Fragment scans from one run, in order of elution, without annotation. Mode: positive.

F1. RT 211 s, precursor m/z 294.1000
large (over 40%): 160.060,161.045. medium (10 to 40%): 132.082. small (up to 10%): 133.072,247.139,248.133.

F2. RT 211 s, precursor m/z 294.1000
large (over 40%): 160.053,161.034. medium (10 to 40%): 132.071,133.076,248.108. small (up to 10%): 247.124.

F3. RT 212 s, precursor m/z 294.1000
large (over 40%): 160.060,161.047. medium (10 to 40%): 132.081. small (up to 10%): 133.071,247.108,248.134.

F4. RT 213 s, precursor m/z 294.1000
large (over 40%): 160.091,161.069. medium (10 to 40%): 132.084. small (up to 10%): 133.063,247.145,248.138.

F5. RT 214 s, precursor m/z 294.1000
large (over 40%): 160.053,161.041. medium (10 to 40%): 132.075,133.087,248.116. small (up to 10%): 247.110.

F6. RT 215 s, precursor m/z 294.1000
large (over 40%): 160.075,161.068. medium (10 to 40%): 132.084. small (up to 10%): 133.086,247.154,248.124.

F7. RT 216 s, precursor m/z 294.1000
large (over 40%): 160.134,161.098. medium (10 to 40%): 132.109. small (up to 10%): 133.101,247.179,248.148.

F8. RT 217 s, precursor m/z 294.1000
large (over 40%): 160.044,161.059. medium (10 to 40%): 132.047. small (up to 10%): 133.083,247.092,248.110.

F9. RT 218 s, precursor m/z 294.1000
large (over 40%): 160.079,161.060. medium (10 to 40%): 132.121,248.150. small (up to 10%): 133.105,247.123.

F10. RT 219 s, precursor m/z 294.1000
large (over 40%): 160.056,161.050. medium (10 to 40%): 132.089,133.095,248.166. small (up to 10%): 247.156.

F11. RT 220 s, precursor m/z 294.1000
large (over 40%): 160.125,161.092. medium (10 to 40%): 132.120,248.167. small (up to 10%): 133.153,247.183.

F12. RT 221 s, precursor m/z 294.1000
large (over 40%): 160.059,161.062. medium (10 to 40%): 132.082,248.167. small (up to 10%): 133.095,247.091.

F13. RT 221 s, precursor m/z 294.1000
large (over 40%): 160.056,161.026. medium (10 to 40%): 132.096. small (up to 10%): 133.074,247.103,248.116.

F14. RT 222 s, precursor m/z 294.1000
large (over 40%): 160.076,161.049. medium (10 to 40%): 132.102. small (up to 10%): 133.099,247.147,248.157.

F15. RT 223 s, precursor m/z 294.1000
large (over 40%): 160.074,161.058. medium (10 to 40%): 132.086. small (up to 10%): 133.092,247.131,248.131.

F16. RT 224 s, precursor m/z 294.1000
large (over 40%): 160.079,161.071. medium (10 to 40%): 132.101,248.133. small (up to 10%): 133.086,247.139.

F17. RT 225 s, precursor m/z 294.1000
large (over 40%): 160.087,161.077. medium (10 to 40%): 132.103. small (up to 10%): 133.109,247.181,248.142.

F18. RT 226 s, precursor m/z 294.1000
large (over 40%): 160.126,161.090. medium (10 to 40%): 132.125. small (up to 10%): 133.116,247.142,248.184.

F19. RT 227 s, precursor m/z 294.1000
large (over 40%): 160.105,161.076. medium (10 to 40%): 132.085,133.085,248.151. small (up to 10%): 247.106.

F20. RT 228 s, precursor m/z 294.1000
large (over 40%): 160.089,161.050. medium (10 to 40%): 132.104,133.104,248.158. small (up to 10%): 247.166.

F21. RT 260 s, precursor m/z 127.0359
large (over 40%): 99.040,109.074. medium (10 to 40%): 71.094,81.014. small (up to 10%): 82.044,83.088,95.065,100.095,108.098,110.087.

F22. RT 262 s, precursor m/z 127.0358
large (over 40%): 99.064,109.097. medium (10 to 40%): 71.090,81.085. small (up to 10%): 82.077,85.122,95.076,110.126.

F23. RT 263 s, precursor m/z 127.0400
large (over 40%): 99.082,109.086. medium (10 to 40%): 71.093,81.096,85.045. small (up to 10%): 57.065,82.095,83.054,95.103,96.984.

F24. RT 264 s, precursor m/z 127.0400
large (over 40%): 99.076,109.084. medium (10 to 40%): 71.044. small (up to 10%): 56.980,82.078,83.080,85.030,95.054,97.014,109.935.

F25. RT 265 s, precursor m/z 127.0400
large (over 40%): 99.073,109.059. medium (10 to 40%): 71.034,81.069,85.104. small (up to 10%): 57.050,82.118,83.078,95.120,110.135.

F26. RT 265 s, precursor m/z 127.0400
large (over 40%): 99.132,109.108. medium (10 to 40%): 71.101. small (up to 10%): 85.043,95.113,97.096,108.145.

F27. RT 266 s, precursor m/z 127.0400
large (over 40%): 99.042,109.076. medium (10 to 40%): 71.011,81.097,85.115. small (up to 10%): 95.124,97.079,108.100,110.088.

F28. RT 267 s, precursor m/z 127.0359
large (over 40%): 99.031,109.071. medium (10 to 40%): 71.085. small (up to 10%): 69.045,81.057,85.100,95.066,97.059,110.065.

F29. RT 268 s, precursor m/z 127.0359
large (over 40%): 99.072,109.083. medium (10 to 40%): 71.053,81.068,85.095. small (up to 10%): 69.055,95.126,97.046,108.128.

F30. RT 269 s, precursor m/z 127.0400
large (over 40%): 99.114,109.100. medium (10 to 40%): 71.105. small (up to 10%): 57.025,94.989,97.128,108.124.

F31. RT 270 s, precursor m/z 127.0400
large (over 40%): 99.059,109.038. medium (10 to 40%): 81.004. small (up to 10%): 82.113,83.052,95.098,98.128,108.097.

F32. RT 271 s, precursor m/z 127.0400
large (over 40%): 99.068,109.072. medium (10 to 40%): 71.072. small (up to 10%): 95.071,98.124,100.098.

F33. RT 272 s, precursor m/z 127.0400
large (over 40%): 109.067. medium (10 to 40%): 71.057,81.059,83.043. small (up to 10%): 57.062,84.059,85.069,95.133,97.040,110.104.

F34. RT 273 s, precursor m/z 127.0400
large (over 40%): 99.054,109.062. medium (10 to 40%): 71.093,81.057. small (up to 10%): 57.042,82.065,95.058,96.991,100.077,108.104.

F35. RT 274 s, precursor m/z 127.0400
large (over 40%): 99.087,109.103. medium (10 to 40%): 71.082,81.084,83.115. small (up to 10%): 69.056,95.049,97.094,98.114,110.092.

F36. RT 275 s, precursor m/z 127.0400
large (over 40%): 99.030,109.078. medium (10 to 40%): 81.097. small (up to 10%): 83.079,85.096,97.136,110.100.

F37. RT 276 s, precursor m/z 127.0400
large (over 40%): 99.013,109.026. medium (10 to 40%): 71.024,81.058. small (up to 10%): 82.108,82.997,95.054,97.125,100.067,108.082.

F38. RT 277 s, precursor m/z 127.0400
large (over 40%): 99.062,109.055. medium (10 to 40%): 71.089. small (up to 10%): 57.087,97.050,98.054,108.020,110.131.

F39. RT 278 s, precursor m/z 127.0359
large (over 40%): 99.066,109.087. medium (10 to 40%): 71.067. small (up to 10%): 95.074,97.076.

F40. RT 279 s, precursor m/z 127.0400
large (over 40%): 99.057,109.073. medium (10 to 40%): 71.051. small (up to 10%): 83.038,97.069,108.147.

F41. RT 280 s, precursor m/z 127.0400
large (over 40%): 99.048,109.075. medium (10 to 40%): 71.031,85.043. small (up to 10%): 57.009,83.043,95.065,97.135,100.085.

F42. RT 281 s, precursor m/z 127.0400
large (over 40%): 99.065,109.094. medium (10 to 40%): 71.062,81.109. small (up to 10%): 95.132,100.032,110.122.

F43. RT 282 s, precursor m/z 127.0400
large (over 40%): 99.093. medium (10 to 40%): 71.103. small (up to 10%): 98.119.

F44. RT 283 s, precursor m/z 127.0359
large (over 40%): 99.037,109.067. medium (10 to 40%): 71.041,81.102,83.094,85.089. small (up to 10%): 57.065,95.132,98.077,110.152.

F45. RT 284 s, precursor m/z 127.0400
large (over 40%): 99.106,109.102. medium (10 to 40%): 71.060,81.095. small (up to 10%): 83.117,84.109,85.087,95.129,97.135.

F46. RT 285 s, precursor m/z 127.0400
large (over 40%): 99.051,109.056. medium (10 to 40%): 81.069,85.087. small (up to 10%): 57.027,83.114,95.072,97.060,108.143.

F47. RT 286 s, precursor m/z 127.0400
large (over 40%): 99.037,109.077. medium (10 to 40%): 71.053,81.046,85.110. small (up to 10%): 57.013,95.117,108.063.

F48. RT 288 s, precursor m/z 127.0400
large (over 40%): 99.074,109.084. medium (10 to 40%): 71.089,85.062. small (up to 10%): 83.049,95.033,97.076,108.105.

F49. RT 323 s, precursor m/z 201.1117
large (over 40%): 129.104,183.090. medium (10 to 40%): 111.070. small (up to 10%): 101.085,147.073,165.134.

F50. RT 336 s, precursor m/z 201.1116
large (over 40%): 129.085,183.105. medium (10 to 40%): 111.097. small (up to 10%): 101.126,147.071,155.088.

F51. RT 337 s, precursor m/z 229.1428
large (over 40%): 129.104,147.065,211.132. medium (10 to 40%): 193.116. small (up to 10%): 101.133,111.130,141.110,142.100.

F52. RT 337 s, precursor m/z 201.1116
large (over 40%): 129.101,183.103. medium (10 to 40%): 111.090. small (up to 10%): 101.104,147.021,155.116,165.129.

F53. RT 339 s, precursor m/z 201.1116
large (over 40%): 129.062,183.126. medium (10 to 40%): 111.090. small (up to 10%): 101.119,147.091,153.183,156.934,165.213,173.073.

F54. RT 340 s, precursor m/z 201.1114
large (over 40%): 129.081,183.110. medium (10 to 40%): 111.105. small (up to 10%): 101.126,147.083,165.070.

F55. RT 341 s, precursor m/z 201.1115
large (over 40%): 129.029,183.101. medium (10 to 40%): 111.061. small (up to 10%): 147.169,165.076,173.113.

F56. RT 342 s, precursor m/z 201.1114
large (over 40%): 129.095,183.099. medium (10 to 40%): 111.060. small (up to 10%): 101.097,147.107,153.142,165.056.

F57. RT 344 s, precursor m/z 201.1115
large (over 40%): 129.068,183.109. medium (10 to 40%): 111.085. small (up to 10%): 147.028,155.086,165.133.

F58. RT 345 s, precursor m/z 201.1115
large (over 40%): 129.098,183.115. medium (10 to 40%): 111.105. small (up to 10%): 101.130,147.099,153.088,155.181,165.183.

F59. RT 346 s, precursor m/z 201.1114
large (over 40%): 129.038,183.071. medium (10 to 40%): 111.072. small (up to 10%): 101.054,147.147,155.034,165.135.

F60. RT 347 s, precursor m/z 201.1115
large (over 40%): 129.046,183.076. medium (10 to 40%): 111.079. small (up to 10%): 101.025,147.045,153.159,165.154,173.163.

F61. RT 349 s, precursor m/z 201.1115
large (over 40%): 129.024,183.057. medium (10 to 40%): 111.092. small (up to 10%): 101.139,147.047,153.035,165.159.

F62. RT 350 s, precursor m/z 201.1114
large (over 40%): 129.057,183.078. medium (10 to 40%): 111.061. small (up to 10%): 101.095,147.038,153.038,155.104.

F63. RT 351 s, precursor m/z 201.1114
large (over 40%): 129.064,183.102. medium (10 to 40%): 111.076. small (up to 10%): 101.127,147.023,165.177.

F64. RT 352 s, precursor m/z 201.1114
large (over 40%): 129.040,183.084. medium (10 to 40%): 111.096. small (up to 10%): 101.099,147.050,155.060,165.169.

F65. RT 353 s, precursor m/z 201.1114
large (over 40%): 129.085,183.101. medium (10 to 40%): 111.100. small (up to 10%): 101.132,147.071,155.106,165.049,173.079.

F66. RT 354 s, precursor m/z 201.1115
large (over 40%): 129.123,183.101. medium (10 to 40%): 111.099. small (up to 10%): 101.086,147.106,155.070,165.135.

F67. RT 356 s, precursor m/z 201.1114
large (over 40%): 129.076,183.089. medium (10 to 40%): 111.057. small (up to 10%): 101.083,147.069,153.166,155.010,165.174.

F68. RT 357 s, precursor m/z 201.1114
large (over 40%): 129.064,183.114. medium (10 to 40%): 111.082. small (up to 10%): 147.084,155.045,165.146.

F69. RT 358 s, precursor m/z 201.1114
large (over 40%): 129.068,183.094. medium (10 to 40%): 111.093. small (up to 10%): 147.091,155.012,165.172.

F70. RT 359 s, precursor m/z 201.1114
large (over 40%): 129.066,183.096. medium (10 to 40%): 111.067. small (up to 10%): 101.059,147.031.

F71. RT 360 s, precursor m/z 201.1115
large (over 40%): 129.029,183.080. medium (10 to 40%): 111.075. small (up to 10%): 101.107,147.180,153.099,155.138,165.201,173.178.

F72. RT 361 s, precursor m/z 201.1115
large (over 40%): 129.067,183.115. medium (10 to 40%): 111.116. small (up to 10%): 101.126,147.058,155.070,165.128.

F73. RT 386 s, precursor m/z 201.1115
large (over 40%): 129.084,183.126. medium (10 to 40%): 111.084. small (up to 10%): 101.093,147.140,153.152,154.979,165.150,169.126,173.162.

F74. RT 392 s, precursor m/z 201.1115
large (over 40%): 129.101,183.109. medium (10 to 40%): 111.085. small (up to 10%): 101.141,147.090,155.036,165.090,169.097,173.073.

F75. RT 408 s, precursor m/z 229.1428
large (over 40%): 129.101,147.096,211.163. medium (10 to 40%): 193.125. small (up to 10%): 111.075,141.130,211.810.

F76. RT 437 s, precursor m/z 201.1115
large (over 40%): 129.048,183.081. medium (10 to 40%): 111.074. small (up to 10%): 101.081,147.075,154.999,165.181.

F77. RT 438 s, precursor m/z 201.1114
large (over 40%): 129.076,183.089. medium (10 to 40%): 111.099. small (up to 10%): 101.108,147.074,155.034,165.112.

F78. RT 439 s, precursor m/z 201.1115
large (over 40%): 129.098,183.110. medium (10 to 40%): 111.093. small (up to 10%): 147.112,155.149,165.145.

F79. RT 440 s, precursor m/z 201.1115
large (over 40%): 129.082,183.135. medium (10 to 40%): 111.110. small (up to 10%): 147.049,155.063,165.201.

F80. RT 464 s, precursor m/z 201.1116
large (over 40%): 129.040,183.095. medium (10 to 40%): 111.078. small (up to 10%): 101.106,147.060,155.049,165.169,169.008,170.981,173.054.

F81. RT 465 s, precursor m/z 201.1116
large (over 40%): 129.074,183.093. medium (10 to 40%): 111.084. small (up to 10%): 101.114,147.034,153.166,155.029,165.106,168.950.

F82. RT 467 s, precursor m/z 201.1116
large (over 40%): 129.078,183.109. medium (10 to 40%): 111.125. small (up to 10%): 101.125,147.118,155.065,157.065,165.151,169.080,171.093.

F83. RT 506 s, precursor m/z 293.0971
large (over 40%): 247.175. small (up to 10%): 193.224,249.113,261.282,275.256.

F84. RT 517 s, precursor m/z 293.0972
large (over 40%): 132.173,247.121. small (up to 10%): 134.149,249.107,261.179,275.251.

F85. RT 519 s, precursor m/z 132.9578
large (over 40%): 88.972,101.021. medium (10 to 40%): 87.037,105.074,115.081. small (up to 10%): 88.027,90.048,97.125,103.099,118.958.

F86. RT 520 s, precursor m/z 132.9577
large (over 40%): 88.971,101.003. medium (10 to 40%): 86.111,87.051,105.074. small (up to 10%): 87.996,91.118,97.038,115.083.

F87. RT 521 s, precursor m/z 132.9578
large (over 40%): 88.962,101.048. medium (10 to 40%): 86.101,105.078. small (up to 10%): 88.015,89.998,91.115,97.032,114.992.

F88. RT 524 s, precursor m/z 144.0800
large (over 40%): 98.130,112.097,127.068. medium (10 to 40%): 84.100,100.995,117.128,126.090. small (up to 10%): 85.068,115.155,128.072.

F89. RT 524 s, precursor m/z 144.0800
large (over 40%): 112.123,127.086. medium (10 to 40%): 99.096. small (up to 10%): 85.040,102.117,107.131,111.146,115.038,116.139,128.168.

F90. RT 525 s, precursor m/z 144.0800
large (over 40%): 127.032. medium (10 to 40%): 98.122,99.079,112.121,117.136. small (up to 10%): 84.077,101.047,113.955,116.142,118.130.

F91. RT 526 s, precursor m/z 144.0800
large (over 40%): 117.139,127.069. small (up to 10%): 74.054,81.065,84.980,101.045,109.041,115.028,126.138,128.111.

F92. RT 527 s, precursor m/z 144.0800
large (over 40%): 126.990. medium (10 to 40%): 112.109,117.158. small (up to 10%): 85.074,102.114,115.066,127.938,129.150.

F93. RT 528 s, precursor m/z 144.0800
large (over 40%): 127.075. medium (10 to 40%): 99.103,117.137. small (up to 10%): 88.103,100.921,111.126,114.140,128.095.

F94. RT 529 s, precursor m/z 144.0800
large (over 40%): 127.064. small (up to 10%): 101.140,102.100,118.063.

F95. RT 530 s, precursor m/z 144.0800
large (over 40%): 127.059. medium (10 to 40%): 84.114,98.127,99.109,112.018. small (up to 10%): 101.068,116.146,126.033,128.076.

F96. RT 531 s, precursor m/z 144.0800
large (over 40%): 127.110. medium (10 to 40%): 99.067,117.111,126.159. small (up to 10%): 71.094,100.130,102.116,115.142.

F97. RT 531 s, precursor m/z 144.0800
large (over 40%): 127.058. medium (10 to 40%): 99.034,112.125,117.110. small (up to 10%): 83.088,102.120,111.126,118.016,128.113.

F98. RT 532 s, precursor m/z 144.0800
large (over 40%): 112.066,127.057. medium (10 to 40%): 98.135,99.091,117.151. small (up to 10%): 101.097,102.089,116.149,126.065,128.077.

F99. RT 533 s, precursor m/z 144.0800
large (over 40%): 127.124. medium (10 to 40%): 99.124,112.073. small (up to 10%): 84.102,84.942,88.121,102.097,117.127.

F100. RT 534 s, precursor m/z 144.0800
large (over 40%): 127.030. medium (10 to 40%): 99.130,112.124. small (up to 10%): 101.053,115.088.

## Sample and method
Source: Homo sapiens
Acquired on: LTQ Orbitrap Velos (Thermo Scientific)
Preparation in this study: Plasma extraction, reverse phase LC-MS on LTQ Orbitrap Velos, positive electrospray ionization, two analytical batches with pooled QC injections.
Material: maternal plasma
Project: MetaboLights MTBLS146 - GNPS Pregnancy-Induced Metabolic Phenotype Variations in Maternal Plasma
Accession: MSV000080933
